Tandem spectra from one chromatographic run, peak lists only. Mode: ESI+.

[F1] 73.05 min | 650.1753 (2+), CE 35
- 524.094:100
- 398.164:5

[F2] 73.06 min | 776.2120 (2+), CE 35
- 649.880:100
- 595.148:43
- 757.552:31
- 481.505:29
- 386.310:28
- 251.811:24
- 695.760:21
- 505.331:17
- 373.396:17
- 524.236:16
- 441.511:12
- 671.197:10
- 325.938:9
- 368.462:9
- 252.720:9
- 568.498:9
- 325.305:8
- 627.450:7

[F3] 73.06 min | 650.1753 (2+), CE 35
- 524.182:100

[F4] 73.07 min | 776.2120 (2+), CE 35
- 650.803:100
- 525.064:90
- 758.841:64
- 404.393:48
- 506.808:41
- 785.863:35
- 578.134:30
- 750.918:15
- 285.020:12
- 579.053:11
- 572.783:8

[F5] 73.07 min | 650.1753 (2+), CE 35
- 524.507:100
- 525.261:5

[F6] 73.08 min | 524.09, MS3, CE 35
- 398.208:100

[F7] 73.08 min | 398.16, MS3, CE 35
- 352.076:100
- 272.219:66
- 280.727:20
- 325.908:19
- 349.174:16
- 308.023:10

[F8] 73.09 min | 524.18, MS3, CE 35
- 398.171:100
- 398.835:18

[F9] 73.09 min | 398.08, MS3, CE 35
- 352.089:100
- 272.124:88
- 325.889:60
- 280.864:48
- 308.082:20
- 272.784:16
- 354.326:6

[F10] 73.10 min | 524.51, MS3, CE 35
- 398.522:100
- 399.316:7

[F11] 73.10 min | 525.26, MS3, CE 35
- 398.556:100
- 399.256:11

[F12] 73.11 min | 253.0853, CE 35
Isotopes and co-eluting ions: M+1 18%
- 151.040:100
- 238.157:16
- 152.049:14
- 225.183:11
- 129.007:9
- 179.025:8

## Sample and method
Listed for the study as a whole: food metagenome, blank sample
Mass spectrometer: LTQ-FT (Thermo Fisher Scientific)
Sample: food: Honey; organism: food metagenome
Project: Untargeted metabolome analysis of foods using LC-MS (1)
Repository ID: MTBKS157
